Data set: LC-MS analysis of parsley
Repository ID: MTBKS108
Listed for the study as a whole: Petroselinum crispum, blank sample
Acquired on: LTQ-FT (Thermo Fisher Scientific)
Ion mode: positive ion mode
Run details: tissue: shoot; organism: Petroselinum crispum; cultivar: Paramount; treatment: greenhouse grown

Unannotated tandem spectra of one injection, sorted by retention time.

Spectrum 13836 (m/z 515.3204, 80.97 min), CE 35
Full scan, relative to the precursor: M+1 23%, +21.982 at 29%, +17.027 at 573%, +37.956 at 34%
497.3260:100.0;
367.2081:26.5;
461.4933:14.8;
353.4127:13.7;
381.2783:13.1;
223.1845:11.7;
373.3480:11.2;
376.1804:11.0;
441.4668:9.9;
479.3230:9.8;
162.9041:9.4;
393.3345:9.4;
255.0903:8.9;
419.0853:8.7;
295.1667:8.6;
251.1186:7.6;
324.2029:7.6;
377.3627:7.5;
411.4146:6.9;
213.1478:6.8;
301.3109:6.5;
436.3516:6.3;
457.1991:6.1;
439.3624:5.9;
467.1837:5.9;
311.1328:5.7;
440.8520:5.7;
182.8517:5.7;
405.2872:5.5;
222.1698:5.3;
194.9536:5.0;
385.2568:4.8;
427.7665:4.8;
483.1695:4.6;
283.1077:4.6;
179.1616:4.4

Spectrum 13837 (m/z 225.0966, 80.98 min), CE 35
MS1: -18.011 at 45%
207.0416:100.0;
183.8856:60.3;
182.8622:30.7;
189.1579:16.2;
209.0170:15.6;
179.0590:14.6;
104.9922:11.0;
167.0858:9.7;
210.2145:9.4;
146.9320:9.0;
181.0145:8.6;
165.0042:8.5;
169.0299:8.3;
207.9972:6.9;
193.1142:6.6;
100.0404:6.0;
123.0635:5.3;
163.0369:4.9;
137.0557:4.9;
83.1110:4.2

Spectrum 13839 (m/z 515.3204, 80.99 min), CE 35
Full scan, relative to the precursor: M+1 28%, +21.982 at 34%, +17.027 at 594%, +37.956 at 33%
497.2504:100.0;
479.4262:30.9;
313.3140:28.3;
461.2714:20.6;
353.2348:20.4;
325.0778:18.6;
459.2643:16.2;
405.4681:15.8;
466.9513:15.4;
293.3490:15.3;
473.9625:14.7;
383.3304:14.6;
443.5127:14.0;
441.8082:12.9;
419.3034:12.6;
243.2092:12.4;
455.5496:12.4;
307.0043:12.1;
357.0407:11.7;
237.0971:11.4;
434.6765:10.1;
343.2344:10.0;
427.4381:9.8;
500.2539:9.2;
363.3981:8.6;
321.1909:7.6;
267.1462:6.5;
442.8636:6.5;
425.5061:6.3;
487.0768:6.2;
327.2023:6.2;
355.2046:5.9;
423.1068:5.8;
193.2318:5.6;
179.1181:5.1;
252.9500:4.8

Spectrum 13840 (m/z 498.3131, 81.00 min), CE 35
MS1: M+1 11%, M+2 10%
336.2849:100.0;
444.3528:50.0;
480.3611:39.8;
462.2525:32.1;
370.1993:26.3;
262.2502:14.2;
352.3046:13.7;
318.2149:9.7;
261.2012:9.2;
298.2975:8.6;
388.2468:8.1;
188.1258:7.8;
242.2107:7.7;
243.2200:7.1;
316.2845:7.0;
426.3329:6.7;
304.2126:6.7;
406.3327:6.6;
172.1127:6.3;
244.2429:5.9;
276.2726:5.3;
342.3372:5.2;
346.2166:5.1;
328.2730:4.9;
322.1745:4.8;
158.9973:4.8;
378.4404:4.8;
303.2633:4.7;
310.0308:4.7;
344.4148:4.7;
174.1097:4.4;
333.3107:4.3;
479.7563:4.2;
354.2027:4.1;
161.1436:4.1;
182.1274:4.1

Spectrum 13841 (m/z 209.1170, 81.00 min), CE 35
194.0450:100.0;
168.0508:37.2;
181.1272:10.7;
177.0110:6.9

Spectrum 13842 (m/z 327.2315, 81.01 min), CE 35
309.2767:100.0;
203.1600:28.8;
271.1495:25.0;
189.1646:24.3;
191.1530:23.1;
243.1643:19.4;
217.0976:15.8;
257.1191:12.2;
215.1026:12.1;
231.1174:11.1;
177.0462:10.6;
229.2141:10.4;
175.0370:10.3;
285.1917:9.6;
137.0944:9.5;
249.2624:9.4;
245.2031:8.2;
213.1662:6.9;
151.0333:6.7;
227.0460:6.3;
250.8816:5.6;
201.1010:5.5;
205.0394:5.4;
163.0502:5.2;
281.1644:4.9;
123.0834:4.5;
143.0459:4.4;
108.9420:4.3;
129.0084:4.0

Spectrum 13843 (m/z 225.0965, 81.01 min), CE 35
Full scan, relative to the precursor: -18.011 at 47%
207.0816:100.0;
183.9493:29.0;
183.0147:18.5;
189.0993:14.5;
146.9387:10.7;
209.0106:9.8;
165.0032:9.4;
197.0757:7.6;
208.0317:7.5;
104.9475:5.6;
169.1811:5.6;
195.1023:5.5;
167.0487:5.3;
178.9795:5.2;
99.8774:5.0;
127.0592:4.7;
155.1431:4.7;
156.9712:4.2

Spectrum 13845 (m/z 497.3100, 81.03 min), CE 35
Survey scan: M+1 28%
336.2791:100.0;
480.3186:57.6;
444.4657:49.5;
335.3079:32.9;
462.3558:30.2;
262.3137:22.6;
370.3019:21.7;
244.2891:13.7;
261.2165:12.5;
352.3267:12.1;
304.3180:10.4;
406.2547:9.3;
426.3395:9.2;
342.4207:8.0;
318.3928:7.6;
388.3434:7.1;
334.2271:6.7;
159.0786:6.4;
328.3547:6.2;
242.2458:6.1;
346.3018:6.0;
378.3280:5.9;
290.2410:5.2;
443.7528:5.1;
253.7733:5.1;
432.2733:4.9;
302.2749:4.7;
258.2882:4.6;
276.3015:4.5;
173.1385:4.5;
324.2441:4.5;
243.2777:4.5;
310.3236:4.3;
266.2128:4.2;
240.1633:4.1;
280.3173:4.0

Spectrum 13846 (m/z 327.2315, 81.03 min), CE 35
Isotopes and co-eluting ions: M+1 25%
309.1713:100.0;
189.1583:34.1;
203.2043:33.3;
271.1908:33.0;
243.1276:26.8;
191.0572:26.3;
217.0967:24.5;
215.1120:17.9;
231.1881:17.6;
257.0636:17.4;
177.0596:16.3;
137.0743:16.1;
175.0552:13.5;
229.1626:12.5;
285.1437:10.5;
249.2437:10.5;
245.2484:10.1;
205.1100:9.0;
213.0530:6.6;
291.2503:6.5;
163.0116:6.3;
129.0199:6.2;
227.0855:6.2;
201.1321:6.1;
109.0395:5.3;
165.1153:5.3;
151.1010:5.2;
250.9897:4.9;
95.0015:4.5;
123.0356:4.4

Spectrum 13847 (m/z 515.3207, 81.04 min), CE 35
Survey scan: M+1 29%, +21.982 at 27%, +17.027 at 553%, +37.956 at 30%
498.1635:100.0;
351.1898:51.5;
294.1200:43.6;
480.5609:41.1;
368.2158:39.1;
399.3345:30.3;
488.3651:26.4;
328.3963:24.0;
384.9855:22.8;
443.7599:18.6;
237.2198:18.0;
381.2614:17.1;
458.5182:17.0;
219.1206:16.1;
145.8400:15.7;
474.2272:14.9;
330.2281:14.1;
472.3256:14.1;
236.1416:13.3;
498.9736:13.2;
309.3087:13.2;
395.7563:11.7;
297.1779:11.0;
359.8320:10.9;
459.4640:10.9;
380.0903:10.7;
444.4737:9.6;
179.2069:9.4;
462.3203:9.3;
337.3044:8.5;
449.3377:7.0;
298.0715:6.2;
370.3792:5.5

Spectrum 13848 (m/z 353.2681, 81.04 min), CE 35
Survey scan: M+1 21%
262.2963:100.0;
336.2462:79.8;
313.1966:22.4;
261.3097:18.8;
330.9773:8.4;
280.3126:7.9;
326.2764:5.3

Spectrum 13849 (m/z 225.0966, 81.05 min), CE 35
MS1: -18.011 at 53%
207.0210:100.0;
183.9561:29.2;
182.9398:19.8;
179.1252:18.0;
165.0991:13.5;
189.2421:13.2;
209.0288:11.4;
123.1021:11.0;
171.0188:9.3;
208.1026:9.1;
197.1543:8.1;
105.0915:7.5;
166.9951:6.5;
169.1709:6.2;
151.1605:6.0;
100.0432:5.9;
108.9651:5.6;
111.0704:5.1;
113.0603:4.8;
180.9714:4.4

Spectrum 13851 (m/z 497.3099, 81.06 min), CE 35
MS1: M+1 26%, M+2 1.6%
336.2594:100.0;
480.3069:42.4;
444.2751:36.2;
335.2103:30.9;
462.3144:27.6;
352.2731:24.4;
370.2667:23.6;
262.2994:14.3;
388.2740:14.0;
318.3401:10.5;
261.2025:9.2;
406.2509:8.1;
378.2832:7.9;
328.2382:7.9;
334.2669:7.8;
304.3206:7.0;
342.2122:6.9;
243.2213:6.4;
183.0269:6.2;
426.3477:5.7;
159.0798:5.6;
420.4949:5.4;
225.9690:5.4;
298.3331:5.0;
351.3769:4.8;
315.2917:4.6;
260.1269:4.1;
242.2175:4.1

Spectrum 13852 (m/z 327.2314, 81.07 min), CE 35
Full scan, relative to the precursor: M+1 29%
309.2952:100.0;
203.0879:47.3;
189.0590:46.2;
191.0750:37.1;
271.1733:34.7;
243.1412:33.4;
217.1824:30.7;
215.0704:22.4;
231.1584:21.3;
177.1121:20.8;
257.2515:20.5;
137.0019:20.4;
229.1562:18.2;
175.0722:16.8;
285.1343:13.4;
245.1016:10.6;
151.0670:8.9;
205.1199:8.8;
249.2371:7.9;
165.0647:7.9;
163.1371:7.3;
213.0698:6.8;
123.0823:6.7;
201.0796:6.6;
291.1949:5.6;
250.8705:5.4;
179.1840:4.6;
227.1646:4.4;
109.0854:4.3;
161.1256:4.2

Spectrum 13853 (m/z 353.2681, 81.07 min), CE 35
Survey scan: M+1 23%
262.2254:100.0;
336.2845:78.5;
313.0619:26.2;
280.3321:9.8;
318.3281:8.7;
331.0385:8.0;
264.2585:6.2;
188.1633:5.0;
150.8865:4.5

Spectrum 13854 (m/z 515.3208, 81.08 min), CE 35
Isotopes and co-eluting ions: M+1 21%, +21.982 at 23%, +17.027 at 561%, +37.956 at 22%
498.4461:100.0;
458.3269:76.7;
350.2372:75.5;
467.1324:46.6;
507.5106:42.7;
412.9453:36.5;
490.8176:35.3;
209.0876:35.2;
396.3108:24.3;
310.6924:23.3;
317.8979:22.0;
327.1475:21.0;
442.7086:20.4;
395.0136:18.6;
417.0941:17.9;
354.2465:17.0;
378.1934:16.5;
456.3518:16.4;
184.1952:16.2;
217.9086:15.6;
381.3567:13.3;
414.8903:13.0;
317.0673:12.8;
353.2260:12.7;
337.2411:12.5;
371.8832:12.3;
485.1895:11.8;
181.0415:11.5;
502.2222:11.0;
408.3004:10.9;
323.3060:10.8;
399.1063:10.2;
355.8839:10.1;
258.9124:10.0;
452.2689:9.4;
481.5186:9.4

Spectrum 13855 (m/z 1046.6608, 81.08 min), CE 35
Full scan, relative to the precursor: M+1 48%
520.5061:100.0;
800.6908:67.2;
472.5009:42.5;
927.6721:27.1;
1003.9420:27.1;
845.6183:24.9;
912.6343:24.7;
813.3771:20.6;
866.5015:18.7

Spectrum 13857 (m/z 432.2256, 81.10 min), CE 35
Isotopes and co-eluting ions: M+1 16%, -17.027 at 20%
414.4646:100.0;
415.2285:49.1;
386.4766:46.3;
357.8241:38.5;
345.9085:35.9;
252.2322:33.1;
404.3838:29.6;
248.3096:27.4;
299.9952:18.7;
383.1387:15.7;
374.3379:14.6;
279.2394:14.1;
268.2290:14.1;
391.2433:14.0;
213.1979:13.5;
354.3495:13.5;
288.2205:13.4;
253.0341:13.0;
323.2460:11.6;
303.9191:11.4;
208.0818:11.0;
347.3129:9.9;
397.3109:9.6;
340.1669:8.1;
296.2662:7.9;
398.3949:6.2;
192.0303:6.0;
265.3048:5.9;
411.4770:5.7;
179.0221:5.5;
368.2500:5.5;
302.1096:5.1;
240.0186:5.0;
184.8473:4.6;
189.1147:4.5

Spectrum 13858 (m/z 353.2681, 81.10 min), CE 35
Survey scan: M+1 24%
262.3058:100.0;
336.2397:85.7;
244.1713:36.8;
313.2309:18.8;
280.1570:12.4;
318.3716:9.6;
164.0341:6.5;
326.3835:4.6

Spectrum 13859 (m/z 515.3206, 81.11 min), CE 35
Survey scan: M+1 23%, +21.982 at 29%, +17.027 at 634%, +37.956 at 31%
485.1403:100.0;
498.3701:97.8;
499.2870:93.2;
350.7036:51.6;
251.0562:47.9;
470.0153:44.8;
398.0843:44.8;
354.1428:41.2;
424.3540:39.9;
487.3956:37.9;
442.3430:37.7;
472.3460:34.3;
440.0596:30.8;
481.1783:30.7;
235.2325:30.0;
311.2003:30.0;
453.1078:29.7;
372.1553:28.9;
425.3782:26.5;
298.2654:24.2;
394.0255:21.9;
473.3257:21.9;
328.1393:19.6;
489.1051:18.5;
452.4066:18.5;
271.0785:16.2;
333.4139:16.2;
420.8898:15.7;
240.2402:14.0;
458.7239:13.9;
338.3955:13.8;
384.2880:13.8;
351.9755:12.7;
360.3588:12.7;
327.2806:11.5;
434.2178:11.5

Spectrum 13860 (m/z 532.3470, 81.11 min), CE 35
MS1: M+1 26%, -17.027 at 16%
277.1395:100.0;
453.3875:18.7;
499.3495:11.5;
516.2843:11.2;
277.9386:10.8;
467.1071:6.9;
292.9674:6.5;
479.3486:5.1;
517.2245:4.7

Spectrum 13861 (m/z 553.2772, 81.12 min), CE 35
535.3837:100.0;
534.7148:47.3;
317.2453:41.0;
493.2086:37.3;
275.0566:35.7;
495.0433:34.2;
479.2219:31.5;
251.2083:27.4;
276.9005:26.3;
207.8204:23.9;
421.3086:22.2;
463.3627:21.7;
327.2203:20.4;
523.0408:20.3;
436.0206:18.9;
195.1405:18.6;
389.1161:18.5;
439.3779:18.4;
461.7092:18.3;
517.2974:16.5;
250.1734:15.8;
544.9892:15.0;
507.1552:14.8;
499.9291:14.4;
337.3984:14.3;
281.1740:12.5;
480.3769:12.4;
320.7375:12.2;
290.9952:11.8;
533.1301:11.7;
509.7703:11.2;
537.8537:11.1;
400.8670:10.0;
341.2840:9.6;
497.2110:9.1;
385.1180:9.0

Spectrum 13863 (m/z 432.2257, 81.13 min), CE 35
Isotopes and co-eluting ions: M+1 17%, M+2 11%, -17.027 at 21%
415.3034:100.0;
311.8860:43.5;
400.4182:38.5;
413.7636:37.9;
396.9042:28.7;
319.3000:21.4;
307.2228:20.4;
423.0390:17.8;
396.1757:17.0;
289.2833:16.3;
253.2391:16.0;
385.3423:14.3;
197.2486:12.4;
324.8920:11.4;
339.3775:9.7;
142.8273:8.8;
432.2215:8.0;
355.2152:7.7;
183.1735:7.6;
284.8752:7.1;
211.1864:7.0;
386.3585:6.7;
264.2149:6.0;
389.4756:5.7;
262.0909:5.0;
299.0706:4.7;
259.0256:4.7;
267.0826:4.7;
341.0399:4.7;
198.1793:4.4;
155.0159:4.4;
391.3420:4.4;
233.2867:4.3;
277.2282:4.0

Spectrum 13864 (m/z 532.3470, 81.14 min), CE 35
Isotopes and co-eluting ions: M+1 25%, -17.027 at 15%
277.1616:100.0;
499.2562:20.6;
277.7843:16.7;
453.2887:16.1;
335.1044:14.3;
517.0589:12.4;
355.1956:12.0;
505.2232:7.6;
275.0059:6.2;
449.3428:6.1;
501.7963:6.0;
474.1249:5.7;
247.2115:5.4;
196.0966:5.1;
399.3541:4.6;
445.1298:4.3;
336.3862:4.1;
181.2043:4.0;
516.1036:4.0

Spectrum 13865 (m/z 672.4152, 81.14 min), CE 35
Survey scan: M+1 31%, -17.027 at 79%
654.0228:100.0;
587.2260:60.0;
637.0394:54.9;
331.2362:50.8;
654.7481:46.5;
537.8936:36.3;
554.2871:26.9;
408.3014:22.2;
619.0685:20.2;
341.0553:19.1;
370.3013:18.5;
228.1768:18.2;
628.5308:17.9;
300.0166:14.3;
492.3025:14.2;
395.3661:13.9;
425.0882:13.4;
211.1436:13.3;
299.2537:13.2;
564.4576:12.1;
394.2744:11.6;
459.2178:11.2;
530.3243:10.7;
569.4662:10.1;
418.3099:10.0;
463.3623:9.9;
613.1267:9.9;
553.2928:9.6;
293.0615:9.5;
575.5417:9.4;
589.4072:9.2;
440.2267:9.1;
330.0113:8.9;
598.4089:8.6;
493.1804:8.5;
609.3788:8.0

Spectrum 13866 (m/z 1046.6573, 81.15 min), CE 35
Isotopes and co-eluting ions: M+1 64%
872.5601:100.0;
797.0845:76.4;
675.1639:75.0;
642.4047:66.4;
543.6759:61.3;
798.5507:60.3;
510.1072:55.9;
928.6207:52.1;
529.1279:49.9;
409.3538:34.1;
443.3436:31.7;
483.2288:28.6;
625.2496:27.0

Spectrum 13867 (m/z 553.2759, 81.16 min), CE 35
479.3567:100.0;
535.3538:95.1;
391.2210:76.3;
423.2484:48.7;
493.3759:46.9;
435.4793:41.7;
480.9557:35.5;
523.5449:35.3;
534.0093:34.9;
381.1874:33.7;
347.2176:32.2;
440.2923:31.2;
453.2365:30.6;
365.3919:26.7;
371.1887:25.7;
249.0885:24.4;
351.2900:24.2;
395.3686:24.0;
309.2425:23.9;
473.4399:23.5;
394.0503:23.4;
507.4736:23.0;
497.1926:22.5;
277.0945:21.9;
335.0744:21.8;
421.4760:21.7;
491.5305:21.4;
337.3671:20.1;
261.2656:19.3;
510.0425:18.8;
353.3060:17.4;
471.2727:17.1;
367.3783:16.9;
516.6620:16.8;
495.3289:16.6;
389.3579:13.8

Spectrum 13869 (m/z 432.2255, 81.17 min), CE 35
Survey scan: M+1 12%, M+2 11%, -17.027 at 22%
414.2776:100.0;
415.1963:79.6;
396.9763:29.3;
325.1842:25.9;
382.9099:19.7;
253.1324:17.8;
395.4005:17.8;
148.9902:14.8;
241.1608:14.1;
365.3128:13.9;
179.1864:11.7;
302.1924:11.6;
367.2892:11.2;
380.1021:9.9;
154.8802:9.9;
168.9552:9.4;
203.0953:9.0;
360.1257:8.8;
173.2197:8.7;
381.1648:7.6;
327.3195:7.0;
368.4131:7.0;
197.9147:7.0;
153.1791:6.9;
396.1867:6.6;
404.0423:6.5;
279.1641:6.3;
340.8780:6.2;
284.8117:6.0;
122.9520:5.9;
214.9442:5.4;
379.0052:5.1;
263.2126:5.1;
391.1015:4.8;
412.7135:4.6;
213.0637:4.4

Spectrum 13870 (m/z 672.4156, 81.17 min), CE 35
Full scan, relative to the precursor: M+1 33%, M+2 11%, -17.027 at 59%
331.0559:100.0;
313.3765:83.2;
654.4999:74.7;
653.8172:52.3;
492.1824:42.8;
622.1731:27.8;
539.5351:24.6;
608.5996:23.7;
600.2104:19.0;
541.4185:18.1;
588.3678:17.7;
394.7292:17.7;
329.1971:16.9;
426.0753:16.5;
317.2792:16.5;
619.0186:16.4;
444.3135:16.0;
612.5798:15.9;
574.4744:15.2;
501.3939:15.1;
586.7029:15.0;
405.3398:13.8;
636.5330:13.3;
544.3073:12.2;
391.3809:12.2;
587.3051:11.3;
239.0877:10.9;
453.4605:10.7;
512.4313:10.4;
630.4351:10.4;
292.9881:10.0;
637.2963:9.4;
419.2355:9.1;
628.8860:8.9;
224.1540:8.3;
596.3527:8.3

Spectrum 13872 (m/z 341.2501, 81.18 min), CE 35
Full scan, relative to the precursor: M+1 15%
323.2826:100.0;
135.0614:4.6;
247.2770:4.3

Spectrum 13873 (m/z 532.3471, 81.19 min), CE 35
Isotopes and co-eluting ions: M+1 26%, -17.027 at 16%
277.2347:100.0;
516.4048:30.9;
335.3136:29.2;
453.1357:27.7;
355.4084:20.9;
474.1639:14.1;
336.3873:12.1;
517.5388:10.7;
395.2585:10.3;
499.2870:8.5;
409.0175:8.2;
463.4059:8.1;
488.4047:7.8;
249.0338:7.5;
280.9238:7.5;
294.2216:7.3;
338.3793:6.4;
317.2858:6.2;
476.5013:6.1;
178.1835:6.1;
483.5715:6.1;
462.3660:6.1;
292.1599:5.2;
471.2900:5.0;
445.2751:5.0;
297.9155:4.9;
466.1601:4.8;
321.0049:4.8;
400.3965:4.7;
251.0886:4.6;
268.2995:4.5;
323.3237:4.4

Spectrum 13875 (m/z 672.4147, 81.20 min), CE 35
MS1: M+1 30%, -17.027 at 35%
331.1353:100.0;
313.2148:66.5;
492.2237:65.5;
637.2299:56.9;
654.3338:48.8;
492.9888:42.4;
643.4245:27.3;
324.9659:26.5;
635.5435:24.3;
611.5496:24.1;
411.2532:23.1;
655.3742:22.9;
533.5010:21.9;
540.1766:20.2;
653.2266:18.3;
556.1844:17.5;
612.3472:15.0;
560.3084:14.5;
240.2693:14.1;
636.4495:13.9;
248.1911:13.6;
306.1441:13.6;
582.3127:13.1;
615.5772:12.9;
286.3320:12.7;
623.3321:12.6;
222.8788:11.9;
478.4295:10.6;
523.8438:10.6;
609.1424:10.6;
482.3045:10.6;
640.3244:10.6;
528.3900:9.6;
513.5956:9.6;
574.2972:9.5;
469.0692:9.5

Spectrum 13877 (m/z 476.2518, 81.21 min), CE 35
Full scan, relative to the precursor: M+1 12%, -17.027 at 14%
271.9778:100.0;
271.0359:72.5;
458.7234:58.4;
457.6534:16.4;
350.8305:12.0;
368.8742:10.6;
313.1962:6.9;
413.2841:6.5;
416.8006:5.5;
317.2387:5.4;
402.4225:4.8;
417.4724:4.5;
440.2643:4.4;
371.8757:4.4;
414.1784:4.2

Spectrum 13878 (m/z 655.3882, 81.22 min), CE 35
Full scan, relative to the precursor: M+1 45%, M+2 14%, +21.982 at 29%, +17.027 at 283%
637.2509:100.0;
595.2872:39.8;
491.2685:30.8;
582.2052:18.7;
645.5271:17.8;
599.3911:17.6;
567.4725:16.2;
509.0992:15.9;
525.1672:14.9;
453.1993:14.9;
369.3916:14.7;
581.4064:14.1;
517.2165:13.8;
494.0727:13.5;
403.1990:13.1;
409.4149:12.9;
251.2685:12.4;
521.9396:12.2;
539.2871:11.7;
473.2838:11.5;
619.9929:11.4;
367.4249:11.3;
447.0748:10.2;
523.5210:9.7;
625.9628:9.5;
563.4407:9.5;
383.4078:9.1;
324.2511:8.9;
570.3700:8.8;
589.4200:8.6;
549.3106:8.5;
411.1494:8.4;
627.5585:8.2;
533.6556:8.2;
440.3326:8.1;
481.3672:7.6

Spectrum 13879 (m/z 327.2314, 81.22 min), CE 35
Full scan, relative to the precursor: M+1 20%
310.2562:100.0;
272.2395:42.2;
192.0813:30.3;
244.1967:29.5;
204.0628:29.4;
189.1285:28.2;
190.1774:27.1;
309.3157:22.6;
218.0839:21.4;
271.1074:20.0;
191.1255:20.0;
243.1845:18.3;
230.1855:16.0;
216.1164:15.1;
258.1132:14.6;
137.0129:14.2;
269.1131:13.9;
203.1111:13.1;
232.1621:12.3;
178.0848:12.3;
215.0836:11.7;
175.0409:11.2;
286.1946:11.1;
138.0543:11.0;
257.1457:10.9;
229.1355:10.0;
217.0991:9.4;
164.0566:8.5;
311.2435:7.8;
177.1428:7.6;
176.1174:7.3;
206.0694:7.1;
150.9971:7.1;
201.1759:6.9;
228.0867:6.5;
231.2066:6.0

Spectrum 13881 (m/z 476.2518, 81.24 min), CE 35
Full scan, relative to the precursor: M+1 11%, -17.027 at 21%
272.1573:100.0;
458.4284:75.9;
271.0491:49.2;
369.0207:38.1;
459.1552:29.9;
351.0029:24.6;
314.2475:17.2;
276.9399:13.5;
441.0679:12.3;
440.3385:12.1;
388.3880:8.0;
467.3332:7.0;
313.3651:7.0;
448.2976:6.0;
433.3555:4.9;
342.1174:4.6;
362.7968:4.3;
297.3042:4.2;
289.1970:4.2

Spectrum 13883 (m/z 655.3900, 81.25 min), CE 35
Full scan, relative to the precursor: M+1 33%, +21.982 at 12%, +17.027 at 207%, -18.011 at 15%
637.3391:100.0;
580.4144:47.2;
636.1871:47.2;
611.4725:42.6;
469.3975:38.8;
393.3152:36.0;
457.2328:31.6;
537.2869:29.3;
553.6431:25.3;
483.4100:23.9;
338.2941:22.5;
516.3478:21.2;
297.2054:20.6;
588.5855:20.3;
463.4736:19.8;
300.2985:19.6;
522.1922:19.2;
523.1255:19.0;
595.3398:18.5;
495.2873:18.1;
366.3013:18.1;
481.2340:16.9;
602.7630:15.6;
581.4391:15.3;
291.1441:14.7;
605.4046:14.3;
491.2847:14.1;
565.7549:14.1;
362.0757:13.7;
526.6080:13.1;
517.0211:12.5;
638.3464:12.5;
623.6834:12.5;
252.7186:12.5;
451.2084:12.1;
479.2109:11.6

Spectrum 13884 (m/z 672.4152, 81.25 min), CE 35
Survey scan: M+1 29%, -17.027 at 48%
655.3288:100.0;
615.4225:52.1;
641.2364:45.3;
639.2802:27.5;
497.4582:23.4;
332.0768:22.7;
656.1413:21.4;
381.2469:18.5;
588.5553:18.2;
485.3646:17.7;
587.3279:17.4;
627.3290:17.0;
427.3245:16.0;
293.2539:15.2;
355.2303:14.6;
599.2322:14.4;
319.2937:13.7;
584.2272:12.8;
399.2338:12.8;
629.1292:12.4;
511.4778:11.8;
343.0151:11.3;
653.1843:11.1;
543.1058:10.7;
203.1275:10.4;
403.1440:10.0;
607.8719:9.8;
657.4822:9.6;
435.9835:9.5;
545.2825:9.4;
539.4473:9.1;
202.1384:9.0;
613.3611:8.6;
492.9692:8.6;
505.3101:7.9;
422.9333:7.5

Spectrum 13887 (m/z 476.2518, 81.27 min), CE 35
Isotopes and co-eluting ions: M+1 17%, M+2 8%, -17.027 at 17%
458.5192:100.0;
272.1215:94.9;
271.0941:84.5;
369.0104:70.6;
350.8735:38.9;
459.1285:30.3;
277.0561:19.9;
313.3647:12.1;
440.7974:11.0;
457.3433:9.2;
422.5073:8.2;
314.2514:7.7;
358.1360:6.8;
191.0568:6.6;
420.1221:5.7;
413.2976:5.6

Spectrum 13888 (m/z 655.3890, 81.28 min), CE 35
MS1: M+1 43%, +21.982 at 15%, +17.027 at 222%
637.3793:100.0;
523.5433:44.5;
595.3640:40.8;
636.4402:34.1;
333.1783:29.7;
444.8617:27.7;
409.2614:26.3;
425.3325:22.4;
325.1546:21.8;
335.0338:21.5;
336.9081:21.4;
491.0865:21.3;
353.2362:21.3;
434.2125:20.9;
635.0256:18.9;
423.4863:15.4;
283.2194:15.4;
359.2950:15.1;
597.1836:14.5;
568.4858:14.2;
465.5363:14.1;
275.1065:13.0;
583.3195:12.0;
379.4150:11.9;
521.2848:11.4;
525.6124:11.3;
620.2526:9.9;
290.1841:9.9;
402.6766:9.8;
388.2172:9.3;
479.2733:8.6;
391.0926:8.6;
499.2786:8.2;
272.9457:7.9;
555.5902:7.6;
342.2397:7.2
